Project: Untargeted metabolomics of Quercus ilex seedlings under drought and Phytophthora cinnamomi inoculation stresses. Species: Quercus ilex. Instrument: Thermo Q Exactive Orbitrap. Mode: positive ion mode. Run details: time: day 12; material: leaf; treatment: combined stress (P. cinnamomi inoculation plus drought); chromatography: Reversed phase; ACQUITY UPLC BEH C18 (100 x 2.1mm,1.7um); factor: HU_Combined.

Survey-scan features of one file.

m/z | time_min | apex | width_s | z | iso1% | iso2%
211.130 | 4.59 | 7.7e6 | 2 | 1 | 11 | -
211.169 | 4.59 | 4.3e6 | 3 | 1 | 13 | -
362.241 | 4.59 | 2.4e6 | 3 | 1 | 19 | -
269.172 | 4.59 | 1.7e6 | 2 | 1 | 13 | -
229.180 | 4.59 | 7.8e6 | 3 | 1 | 13 | -
449.162 | 4.59 | 4.8e6 | 4 | 1 | 18 | 6
288.217 | 4.60 | 6.9e6 | 3 | 1 | 17 | -
260.185 | 4.60 | 5.5e6 | 3 | 1 | 15 | -
469.167 | 4.60 | 5.3e6 | 2 | 1 | 21 | -
134.996 | 4.60 | 4.6e6 | 2 | - | - | -
549.194 | 4.60 | 2.8e6 | 2 | 1 | 29 | -
219.101 | 4.60 | 1.1e7 | 2 | 1 | 13 | -
265.141 | 4.60 | 6.0e6 | 3 | 1 | 15 | -
225.109 | 4.60 | 2.8e6 | 3 | 1 | 11 | -
427.157 | 4.60 | 2.3e6 | 3 | 1 | 20 | -
171.101 | 4.60 | 1.9e6 | 3 | - | - | -
347.148 | 4.60 | 1.7e6 | 3 | 1 | 24 | -
545.199 | 4.60 | 1.7e6 | 2 | 1 | 28 | -
523.199 | 4.61 | 1.0e7 | 3 | 1 | 21 | 5
187.133 | 4.61 | 9.7e6 | 3 | 1 | 10 | -
501.217 | 4.61 | 1.5e6 | 3 | 1 | 21 | -
501.194 | 4.61 | 6.6e6 | 3 | 1 | 25 | -
496.238 | 4.61 | 2.5e6 | 3 | 1 | 23 | -
521.271 | 4.61 | 1.6e6 | 2 | 1 | 29 | -
327.143 | 4.63 | 2.1e6 | 3 | 1 | 16 | -
302.196 | 4.63 | 6.5e6 | 3 | 1 | 17 | -
165.091 | 4.63 | 6.4e6 | 3 | 1 | 12 | -
137.059 | 4.63 | 5.6e6 | 3 | 1 | 9 | -
535.251 | 4.63 | 3.9e6 | 2 | 1 | 30 | 7
183.101 | 4.63 | 2.6e6 | 3 | 1 | 11 | -
274.165 | 4.63 | 2.5e6 | 3 | 1 | 15 | -
123.044 | 4.63 | 2.3e6 | 3 | - | - | -
133.065 | 4.63 | 2.0e6 | 3 | - | - | -
289.082 | 4.64 | 8.5e6 | 3 | 1 | 16 | -
129.054 | 4.64 | 3.5e6 | 7 | - | - | -
271.071 | 4.64 | 3.3e6 | 2 | 1 | 14 | -
311.063 | 4.64 | 2.0e6 | 3 | 1 | 15 | -
203.068 | 4.64 | 1.5e6 | 3 | - | - | -
215.125 | 4.64 | 2.9e6 | 3 | - | - | -
407.262 | 4.64 | 2.0e6 | 2 | 1 | 21 | -
181.086 | 4.64 | 1.3e6 | 4 | - | - | -
111.044 | 4.65 | 3.1e6 | 4 | - | - | -
204.159 | 4.65 | 1.6e6 | 3 | - | - | -
505.188 | 4.66 | 1.0e7 | 2 | 1 | 21 | 4
134.996 | 4.66 | 4.9e6 | 11 | - | - | -
126.091 | 4.66 | 3.0e6 | 2 | 1 | 8 | -
467.152 | 4.66 | 8.0e6 | 3 | 1 | 21 | -
250.201 | 4.66 | 3.0e6 | 3 | 1 | 13 | -
277.104 | 4.66 | 2.8e6 | 3 | 1 | 14 | -
163.075 | 4.67 | 5.0e6 | 3 | 1 | 12 | -
363.143 | 4.67 | 4.6e6 | 3 | 1 | 19 | -
565.188 | 4.67 | 4.6e6 | 3 | 1 | 29 | 7
131.049 | 4.68 | 3.0e6 | 3 | 1 | 11 | -
135.117 | 4.68 | 2.6e6 | 5 | 1 | 10 | -
432.258 | 4.68 | 2.5e6 | 5 | - | - | -
362.123 | 4.68 | 2.3e6 | 3 | 1 | 20 | -
393.209 | 4.68 | 2.3e6 | 3 | 1 | 17 | -
161.132 | 4.68 | 2.2e6 | 3 | 1 | 13 | -
394.231 | 4.68 | 2.1e6 | 3 | 1 | 20 | -
163.111 | 4.68 | 1.9e6 | 3 | - | - | -
388.253 | 4.68 | 1.9e6 | 2 | 1 | 18 | -
503.209 | 4.68 | 1.8e6 | 3 | 1 | 22 | -
367.270 | 4.68 | 1.4e6 | 2 | - | - | -
149.096 | 4.68 | 3.9e6 | 4 | 1 | 10 | -
185.117 | 4.69 | 7.6e6 | 3 | 1 | 10 | -
193.049 | 4.69 | 1.8e6 | 3 | - | - | -
429.209 | 4.69 | 1.6e6 | 3 | 1 | 19 | -
225.109 | 4.69 | 1.0e7 | 3 | 1 | 11 | -
549.194 | 4.69 | 2.6e6 | 3 | 1 | 27 | -
195.099 | 4.69 | 2.6e6 | 2 | - | - | -
295.115 | 4.69 | 2.1e6 | 2 | - | - | -
155.106 | 4.69 | 1.7e6 | 3 | - | - | -
197.081 | 4.69 | 1.7e6 | 3 | - | - | -
173.117 | 4.69 | 1.4e6 | 3 | - | - | -
563.173 | 4.69 | 1.3e6 | 6 | 1 | 32 | -
167.106 | 4.70 | 4.4e6 | 7 | 1 | 11 | -
181.049 | 4.70 | 2.0e6 | 3 | - | - | -
265.143 | 4.71 | 3.9e6 | 3 | 1 | 15 | -
329.127 | 4.71 | 3.7e6 | 3 | 1 | 19 | -
231.065 | 4.71 | 3.3e6 | 3 | 1 | 15 | -
377.145 | 4.71 | 2.1e6 | 3 | 1 | 18 | -
305.135 | 4.71 | 1.6e6 | 2 | - | - | -
264.148 | 4.71 | 1.4e6 | 3 | - | - | -
165.054 | 4.71 | 1.0e7 | 3 | 1 | 10 | -
227.164 | 4.71 | 9.0e6 | 3 | 1 | 12 | -
402.165 | 4.71 | 6.7e6 | 4 | 1 | 23 | 4
147.044 | 4.71 | 6.0e6 | 3 | 1 | 11 | -
121.101 | 4.71 | 5.7e6 | 3 | 1 | 10 | -
107.085 | 4.71 | 3.7e6 | 3 | 1 | 11 | -
163.148 | 4.71 | 3.7e6 | 3 | 1 | 14 | -
173.132 | 4.71 | 3.0e6 | 3 | 1 | 14 | -
358.149 | 4.71 | 2.4e6 | 3 | 1 | 18 | -
125.096 | 4.71 | 2.1e6 | 3 | - | - | -
215.125 | 4.71 | 1.7e6 | 3 | - | - | -
111.080 | 4.71 | 1.4e6 | 4 | - | - | -
521.183 | 4.71 | 1.3e6 | 3 | - | - | -
211.130 | 4.72 | 6.8e6 | 3 | 1 | 13 | -
290.232 | 4.72 | 4.5e6 | 3 | 1 | 20 | -
133.101 | 4.72 | 4.4e6 | 3 | - | - | -
239.164 | 4.72 | 4.2e6 | 3 | 1 | 14 | -
109.101 | 4.72 | 3.9e6 | 3 | 1 | 9 | -
213.112 | 4.72 | 3.1e6 | 3 | 1 | 13 | -
335.161 | 4.72 | 2.5e6 | 2 | 2 | 33 | -
109.065 | 4.72 | 1.9e6 | 3 | - | - | -
244.190 | 4.72 | 1.9e6 | 3 | - | - | -
149.132 | 4.72 | 1.8e6 | 2 | - | - | -
440.112 | 4.72 | 1.7e6 | 3 | 1 | 30 | -
356.254 | 4.72 | 1.7e6 | 4 | 1 | 19 | -
373.146 | 4.72 | 1.7e6 | 3 | - | - | -
410.262 | 4.72 | 1.7e6 | 4 | 1 | 18 | -
369.190 | 4.72 | 1.6e6 | 5 | - | - | -
119.085 | 4.72 | 1.6e6 | 5 | - | - | -
378.236 | 4.72 | 1.4e6 | 4 | 1 | 20 | -
221.153 | 4.72 | 9.0e6 | 3 | 1 | 16 | -
153.127 | 4.72 | 7.6e6 | 3 | 1 | 10 | -
123.117 | 4.72 | 7.0e6 | 3 | 1 | 11 | -
404.227 | 4.72 | 6.8e6 | 3 | 1 | 20 | -
147.117 | 4.72 | 5.1e6 | 3 | 1 | 9 | -
633.108 | 4.72 | 2.7e6 | 3 | 1 | 32 | -
466.228 | 4.72 | 2.6e6 | 2 | 1 | 27 | -
307.138 | 4.72 | 2.2e6 | 2 | 1 | 14 | -
153.091 | 4.72 | 2.1e6 | 3 | - | - | -
145.101 | 4.72 | 2.1e6 | 2 | - | - | -
213.077 | 4.72 | 1.9e6 | 4 | - | - | -
444.207 | 4.72 | 1.6e6 | 2 | - | - | -
482.092 | 4.72 | 1.4e6 | 3 | 1 | 34 | -
171.116 | 4.72 | 1.4e6 | 3 | - | - | -
458.222 | 4.72 | 1.3e6 | 2 | - | - | -
449.162 | 4.73 | 1.1e7 | 3 | 1 | 20 | 4
87.080 | 4.73 | 6.4e6 | 119 | 1 | 6 | -
465.066 | 4.73 | 5.0e6 | 3 | 1 | 22 | -
327.143 | 4.74 | 3.0e6 | 4 | 1 | 20 | -
463.142 | 4.74 | 3.0e6 | 2 | 1 | 20 | -
487.048 | 4.74 | 1.7e6 | 4 | 1 | 24 | -
425.141 | 4.74 | 1.4e6 | 3 | - | - | -
390.115 | 4.74 | 6.8e6 | 3 | 1 | 18 | -
206.081 | 4.74 | 4.9e6 | 3 | 1 | 13 | -
385.160 | 4.74 | 3.5e6 | 3 | 1 | 19 | 25
371.167 | 4.74 | 2.3e6 | 5 | 1 | 19 | -
223.096 | 4.75 | 2.1e6 | 3 | - | - | -
467.152 | 4.75 | 3.2e6 | 3 | 1 | 21 | -
263.089 | 4.75 | 3.2e6 | 3 | 1 | 13 | -
241.107 | 4.75 | 1.5e6 | 3 | 1 | 14 | -
507.204 | 4.76 | 5.5e6 | 4 | 1 | 23 | -
369.151 | 4.76 | 2.5e6 | 5 | 1 | 16 | -
311.148 | 4.76 | 2.2e6 | 6 | 1 | 17 | -
163.039 | 4.76 | 2.5e6 | 3 | 1 | 10 | -
401.159 | 4.77 | 3.5e6 | 3 | - | - | -
519.147 | 4.77 | 1.5e6 | 2 | 1 | 28 | -
459.162 | 4.77 | 1.3e6 | 2 | 1 | 29 | -
419.169 | 4.77 | 1.3e6 | 3 | 1 | 26 | -
409.110 | 4.77 | 1.6e6 | 2 | 1 | 21 | -
407.144 | 4.78 | 3.4e6 | 3 | 1 | 20 | -
395.094 | 4.78 | 1.1e7 | 3 | 1 | 18 | 3
179.070 | 4.79 | 9.1e6 | 3 | 1 | 11 | -
105.033 | 4.79 | 9.0e6 | 3 | 1 | 7 | -
390.139 | 4.79 | 4.9e6 | 3 | 1 | 18 | -
373.112 | 4.79 | 3.7e6 | 3 | 1 | 19 | -
355.102 | 4.79 | 3.1e6 | 3 | 1 | 21 | -
516.264 | 4.79 | 2.1e6 | 3 | 1 | 22 | -
471.207 | 4.80 | 1.3e7 | 3 | 1 | 21 | 4
488.233 | 4.80 | 1.1e7 | 3 | 1 | 22 | 5
453.196 | 4.80 | 5.7e6 | 3 | 1 | 22 | -
255.080 | 4.80 | 4.3e6 | 3 | 2 | 21 | -
335.133 | 4.80 | 2.7e6 | 3 | 1 | 18 | -
145.086 | 4.80 | 1.8e6 | 3 | - | - | -
317.138 | 4.81 | 4.9e6 | 3 | 1 | 21 | -
123.044 | 4.81 | 1.8e6 | 4 | - | - | -
463.217 | 4.81 | 1.4e6 | 3 | 1 | 25 | -
151.111 | 4.81 | 9.7e6 | 3 | 1 | 11 | -
169.122 | 4.81 | 6.7e6 | 3 | 1 | 10 | -
123.117 | 4.81 | 5.8e6 | 3 | 1 | 10 | -
503.209 | 4.81 | 4.6e6 | 3 | 1 | 23 | -
443.097 | 4.81 | 4.0e6 | 3 | 1 | 24 | -
129.054 | 4.81 | 3.6e6 | 10 | - | - | -
175.148 | 4.81 | 2.6e6 | 3 | 1 | 14 | -
481.227 | 4.81 | 2.3e6 | 3 | 1 | 25 | -
193.158 | 4.81 | 2.3e6 | 6 | 1 | 15 | -
232.190 | 4.81 | 1.9e6 | 3 | 1 | 13 | -
419.152 | 4.81 | 1.7e6 | 2 | 1 | 17 | -
134.996 | 4.82 | 5.0e6 | 11 | - | - | -
133.101 | 4.82 | 4.8e6 | 3 | 1 | 11 | -
197.117 | 4.82 | 2.0e6 | 3 | - | - | -
204.159 | 4.82 | 1.8e6 | 3 | - | - | -
413.214 | 4.82 | 1.5e6 | 2 | 1 | 19 | -
271.085 | 4.82 | 1.5e6 | 2 | - | - | -
303.013 | 4.82 | 3.5e6 | 3 | 1 | 16 | -
233.078 | 4.83 | 1.4e6 | 3 | - | - | -
615.206 | 4.83 | 1.3e6 | 2 | 1 | 30 | -
549.194 | 4.83 | 1.4e6 | 3 | 1 | 20 | -
422.107 | 4.83 | 1.4e6 | 3 | 1 | 21 | -
467.152 | 4.84 | 6.2e6 | 3 | 1 | 23 | -
462.196 | 4.84 | 2.8e6 | 3 | 1 | 20 | -
498.364 | 4.84 | 2.7e6 | 3 | 1 | 28 | -
329.159 | 4.84 | 1.9e6 | 3 | 1 | 18 | -
267.086 | 4.84 | 1.9e6 | 3 | 1 | 14 | -
274.068 | 4.84 | 1.3e6 | 3 | - | - | -
252.086 | 4.85 | 3.1e6 | 3 | 1 | 15 | -
431.097 | 4.85 | 2.5e6 | 3 | 1 | 27 | -
439.157 | 4.85 | 2.2e6 | 3 | 1 | 23 | -
327.143 | 4.85 | 2.2e6 | 3 | 1 | 16 | -
443.188 | 4.85 | 2.1e6 | 3 | 1 | 18 | -
107.085 | 4.85 | 1.0e7 | 3 | 1 | 9 | -
135.117 | 4.85 | 5.4e6 | 5 | 1 | 10 | -
109.065 | 4.85 | 2.2e6 | 6 | - | - | -
119.085 | 4.85 | 2.2e6 | 3 | - | - | -
432.258 | 4.85 | 2.0e6 | 3 | 1 | 21 | -
105.070 | 4.85 | 1.8e6 | 3 | - | - | -
135.080 | 4.85 | 1.7e6 | 3 | - | - | -
189.127 | 4.86 | 1.0e7 | 4 | 1 | 14 | -
207.062 | 4.86 | 8.0e6 | 3 | 1 | 9 | -
161.132 | 4.86 | 5.7e6 | 3 | 1 | 12 | -
123.080 | 4.86 | 4.2e6 | 3 | 1 | 8 | -
209.117 | 4.86 | 3.1e6 | 2 | 1 | 12 | -
101.060 | 4.86 | 3.0e6 | 3 | - | - | -
153.091 | 4.86 | 2.9e6 | 3 | 1 | 11 | -
147.117 | 4.86 | 2.7e6 | 3 | 1 | 11 | -
272.185 | 4.86 | 2.1e6 | 3 | 1 | 16 | -
213.077 | 4.86 | 1.4e6 | 3 | 2 | 24 | -
170.057 | 4.86 | 1.4e6 | 3 | - | - | -
441.196 | 4.86 | 1.7e6 | 3 | 1 | 17 | -
171.138 | 4.86 | 1.5e6 | 4 | - | - | -
394.231 | 4.86 | 1.4e6 | 3 | - | - | -
429.209 | 4.87 | 2.8e6 | 3 | - | - | -
193.049 | 4.87 | 2.2e6 | 3 | 1 | 11 | -
395.169 | 4.87 | 1.5e6 | 3 | 1 | 22 | -
193.086 | 4.88 | 6.5e6 | 4 | 1 | 11 | -
409.110 | 4.88 | 5.0e6 | 3 | 1 | 19 | -
404.154 | 4.88 | 3.7e6 | 3 | 1 | 18 | -
405.172 | 4.88 | 3.1e6 | 4 | - | - | -
369.117 | 4.88 | 2.5e6 | 3 | 1 | 18 | -
579.204 | 4.88 | 1.8e6 | 4 | 1 | 29 | -
435.128 | 4.88 | 3.6e6 | 3 | 1 | 25 | -
593.164 | 4.89 | 2.0e6 | 3 | 1 | 32 | -
359.131 | 4.89 | 1.6e6 | 3 | - | - | -
265.141 | 4.89 | 1.4e6 | 5 | - | - | -
371.167 | 4.89 | 3.9e6 | 3 | 1 | 20 | -
211.130 | 4.90 | 3.1e6 | 5 | - | - | -
184.096 | 4.90 | 2.8e6 | 2 | 1 | 10 | -
311.148 | 4.90 | 2.7e6 | 3 | 1 | 19 | -
451.217 | 4.90 | 1.6e6 | 3 | 1 | 19 | -
433.206 | 4.90 | 1.4e6 | 2 | - | - | -
473.199 | 4.90 | 1.1e7 | 3 | 1 | 24 | -
391.138 | 4.91 | 9.6e6 | 3 | 1 | 22 | 3
413.120 | 4.91 | 8.4e6 | 3 | 1 | 22 | 4
485.198 | 4.91 | 2.1e6 | 3 | 1 | 26 | -
411.198 | 4.91 | 4.5e6 | 3 | 1 | 21 | -
239.089 | 4.91 | 2.0e6 | 4 | - | - | -
609.214 | 4.91 | 1.4e6 | 3 | 1 | 34 | -
223.094 | 4.92 | 6.9e6 | 3 | 1 | 10 | -
439.157 | 4.92 | 3.1e6 | 3 | 1 | 21 | -
165.091 | 4.92 | 2.7e6 | 3 | 1 | 12 | -
131.049 | 4.92 | 2.7e6 | 3 | - | - | -
605.219 | 4.92 | 2.3e6 | 3 | 1 | 32 | -
127.111 | 4.92 | 1.7e6 | 3 | - | - | -
249.112 | 4.92 | 1.2e7 | 3 | 1 | 15 | -
419.152 | 4.93 | 9.0e6 | 3 | 1 | 18 | 3
227.164 | 4.93 | 5.1e6 | 3 | 1 | 14 | -
267.122 | 4.93 | 1.9e6 | 3 | 1 | 17 | -
149.096 | 4.93 | 5.3e6 | 3 | 1 | 12 | -
163.075 | 4.93 | 4.3e6 | 4 | 1 | 12 | -
167.106 | 4.93 | 3.8e6 | 4 | 1 | 11 | -
303.133 | 4.93 | 3.4e6 | 2 | 1 | 18 | -
305.065 | 4.93 | 2.8e6 | 3 | 1 | 16 | -
107.049 | 4.93 | 2.8e6 | 3 | 1 | 7 | -
207.099 | 4.93 | 2.7e6 | 3 | 1 | 11 | -
292.230 | 4.93 | 2.6e6 | 2 | 2 | 44 | -
413.214 | 4.93 | 2.1e6 | 3 | 1 | 19 | -
193.158 | 4.93 | 2.0e6 | 3 | 1 | 14 | -
189.088 | 4.93 | 1.8e6 | 2 | - | - | -
583.453 | 4.93 | 1.4e6 | 3 | 1 | 36 | -
447.198 | 4.94 | 6.4e6 | 2 | 1 | 24 | -
307.115 | 4.94 | 4.7e6 | 2 | 1 | 16 | -
249.146 | 4.94 | 3.1e6 | 3 | 1 | 15 | -
212.104 | 4.94 | 2.9e6 | 2 | - | - | -
319.117 | 4.94 | 2.7e6 | 2 | 1 | 19 | -
258.170 | 4.94 | 1.8e6 | 3 | 1 | 16 | -
437.235 | 4.94 | 1.6e6 | 2 | 1 | 19 | -
432.279 | 4.94 | 1.5e6 | 2 | 1 | 18 | -
195.101 | 4.94 | 7.7e6 | 3 | 1 | 11 | -
167.070 | 4.94 | 6.2e6 | 3 | 1 | 9 | -
211.096 | 4.94 | 5.6e6 | 3 | 1 | 10 | 10
129.054 | 4.94 | 3.3e6 | 3 | - | - | -
233.078 | 4.94 | 3.2e6 | 2 | - | - | -
437.141 | 4.94 | 2.8e6 | 3 | 1 | 23 | -
267.156 | 4.94 | 2.4e6 | 3 | 1 | 17 | -
422.144 | 4.94 | 1.8e6 | 3 | 1 | 23 | -
341.099 | 4.94 | 1.4e6 | 2 | - | - | -
147.044 | 4.95 | 3.6e6 | 3 | 1 | 9 | -
179.070 | 4.95 | 2.9e6 | 3 | 1 | 11 | -
311.194 | 4.95 | 1.8e6 | 3 | - | - | -
165.054 | 4.96 | 3.3e6 | 3 | 1 | 11 | -
475.120 | 4.97 | 3.6e6 | 3 | 1 | 24 | -
365.134 | 4.97 | 5.8e6 | 3 | 1 | 20 | -
114.091 | 4.97 | 4.3e6 | 3 | 1 | 7 | -
499.144 | 4.97 | 1.6e6 | 2 | 1 | 25 | -
471.353 | 4.97 | 1.5e6 | 3 | 1 | 27 | -
93.070 | 4.97 | 1.4e6 | 3 | - | - | -
260.233 | 4.98 | 1.6e6 | 3 | 1 | 14 | -
359.169 | 4.98 | 1.4e6 | 3 | 1 | 19 | -
221.078 | 4.98 | 1.4e6 | 3 | - | - | -
491.173 | 4.98 | 1.4e6 | 4 | 1 | 22 | -
169.122 | 4.98 | 9.3e6 | 3 | 1 | 10 | -
133.101 | 4.98 | 8.6e6 | 3 | 1 | 10 | -
123.117 | 4.98 | 7.3e6 | 3 | 1 | 10 | -
181.086 | 4.98 | 4.2e6 | 2 | 1 | 11 | -
433.131 | 4.98 | 4.0e6 | 3 | 1 | 19 | -
311.148 | 4.98 | 2.0e6 | 5 | 1 | 19 | -
136.989 | 4.98 | 1.8e6 | 166 | - | - | -
271.085 | 4.98 | 1.8e6 | 3 | - | - | -
395.131 | 4.99 | 2.1e6 | 3 | 1 | 20 | -
369.151 | 4.99 | 1.9e6 | 5 | 1 | 19 | -
329.159 | 4.99 | 1.8e6 | 4 | 1 | 17 | -
197.117 | 4.99 | 1.2e7 | 3 | 1 | 11 | -
219.100 | 4.99 | 2.9e6 | 4 | - | - | -
515.186 | 4.99 | 2.6e6 | 3 | 1 | 24 | -
242.175 | 4.99 | 1.4e6 | 3 | - | - | -
537.168 | 4.99 | 1.3e6 | 3 | 1 | 31 | -
359.075 | 5.00 | 2.0e6 | 3 | 1 | 18 | -
414.196 | 5.00 | 1.6e6 | 3 | 1 | 19 | -
297.094 | 5.00 | 3.2e6 | 10 | 1 | 15 | -
210.110 | 5.00 | 3.0e6 | 3 | 1 | 10 | -
170.117 | 5.00 | 1.9e6 | 3 | - | - | -
587.194 | 5.00 | 1.4e6 | 2 | 1 | 28 | -
225.109 | 5.01 | 5.3e6 | 3 | 1 | 11 | -
257.101 | 5.01 | 4.3e6 | 8 | 1 | 13 | -
185.117 | 5.01 | 4.3e6 | 3 | 1 | 11 | -
457.204 | 5.01 | 3.5e6 | 3 | 1 | 23 | -
435.128 | 5.01 | 3.4e6 | 3 | 1 | 24 | -
425.141 | 5.01 | 1.8e6 | 3 | 1 | 23 | -
405.173 | 5.01 | 1.3e6 | 3 | 1 | 18 | -
129.054 | 5.02 | 3.3e6 | 7 | - | - | -
489.231 | 5.02 | 2.1e6 | 3 | 1 | 19 | -
313.079 | 5.03 | 1.3e7 | 3 | 1 | 16 | 2
487.214 | 5.03 | 6.6e6 | 3 | 1 | 23 | -
465.232 | 5.03 | 2.0e6 | 3 | 1 | 23 | -
245.092 | 5.03 | 1.6e6 | 3 | 1 | 14 | -
172.133 | 5.04 | 5.2e6 | 5 | 1 | 10 | -
134.996 | 5.04 | 5.0e6 | 6 | - | - | -
477.193 | 5.04 | 2.5e6 | 3 | 1 | 21 | -
267.156 | 5.04 | 1.9e6 | 3 | - | - | -
563.209 | 5.04 | 1.8e6 | 4 | 1 | 31 | -
226.141 | 5.04 | 3.0e6 | 4 | 1 | 12 | -
223.060 | 5.04 | 2.0e6 | 2 | - | - | -
177.054 | 5.04 | 1.7e6 | 3 | - | - | -
194.115 | 5.05 | 3.4e6 | 4 | - | - | -
195.065 | 5.05 | 3.1e6 | 3 | - | - | -
417.151 | 5.05 | 2.0e6 | 3 | 1 | 19 | -
187.133 | 5.05 | 1.6e6 | 7 | - | - | -
273.075 | 5.05 | 2.1e6 | 3 | - | - | -
137.096 | 5.06 | 1.1e7 | 3 | 1 | 10 | -
207.099 | 5.06 | 1.5e6 | 3 | - | - | -
197.081 | 5.06 | 1.4e6 | 3 | - | - | -
95.085 | 5.06 | 6.2e6 | 1 | - | - | -
557.183 | 5.06 | 5.1e6 | 3 | 1 | 24 | -
443.167 | 5.06 | 3.6e6 | 3 | 1 | 24 | -
267.122 | 5.06 | 2.9e6 | 3 | 1 | 17 | -
517.225 | 5.06 | 1.5e6 | 3 | 1 | 27 | -
287.148 | 5.07 | 8.8e6 | 3 | 1 | 18 | -
503.079 | 5.07 | 2.2e6 | 3 | 1 | 20 | -
481.097 | 5.07 | 6.7e6 | 3 | 1 | 26 | 7
107.085 | 5.07 | 6.7e6 | 2 | - | - | -
505.131 | 5.07 | 4.5e6 | 2 | 1 | 31 | -
223.132 | 5.07 | 3.2e6 | 3 | 1 | 15 | -
191.143 | 5.07 | 3.0e6 | 3 | 1 | 15 | -
249.073 | 5.07 | 2.2e6 | 3 | - | - | -
411.198 | 5.07 | 2.0e6 | 3 | - | - | -
270.206 | 5.08 | 1.1e7 | 3 | 1 | 18 | -
309.100 | 5.08 | 7.4e6 | 3 | 1 | 16 | -
471.271 | 5.08 | 6.7e6 | 3 | 1 | 27 | -
411.162 | 5.08 | 4.2e6 | 2 | 1 | 22 | -
356.091 | 5.08 | 3.7e6 | 3 | 1 | 17 | -
123.117 | 5.08 | 3.6e6 | 4 | 1 | 13 | -
244.121 | 5.08 | 3.4e6 | 3 | 2 | 41 | -
356.192 | 5.08 | 3.0e6 | 2 | 2 | 43 | -
227.091 | 5.08 | 2.6e6 | 3 | - | - | -
341.127 | 5.08 | 2.4e6 | 3 | 1 | 17 | -
263.104 | 5.08 | 2.3e6 | 3 | 1 | 22 | -
243.122 | 5.08 | 2.1e6 | 3 | - | - | -
155.106 | 5.08 | 2.0e6 | 3 | - | - | -
319.044 | 5.08 | 1.7e6 | 3 | - | - | -
125.096 | 5.08 | 1.4e6 | 4 | - | - | -
131.085 | 5.08 | 1.3e6 | 3 | - | - | -
169.049 | 5.08 | 1.2e7 | 3 | 1 | 9 | -
147.117 | 5.08 | 9.3e6 | 3 | 1 | 12 | -
239.164 | 5.08 | 9.3e6 | 3 | 1 | 15 | -
121.101 | 5.08 | 7.9e6 | 3 | 1 | 10 | -
515.188 | 5.08 | 5.1e6 | 3 | 1 | 33 | -
151.148 | 5.08 | 4.8e6 | 3 | 1 | 13 | -
151.075 | 5.08 | 4.6e6 | 4 | 1 | 13 | -
105.070 | 5.08 | 4.2e6 | 3 | 1 | 10 | -
85.065 | 5.08 | 3.9e6 | 3 | - | - | -
249.146 | 5.08 | 3.8e6 | 2 | 1 | 15 | -
510.232 | 5.08 | 2.9e6 | 3 | 1 | 28 | -
324.065 | 5.08 | 2.7e6 | 3 | - | - | -
182.117 | 5.08 | 1.7e6 | 3 | - | - | -
249.043 | 5.08 | 1.5e6 | 3 | - | - | -
468.263 | 5.08 | 1.4e6 | 2 | 2 | 46 | -
293.123 | 5.08 | 1.4e6 | 3 | - | - | -
147.080 | 5.08 | 1.3e6 | 3 | - | - | -
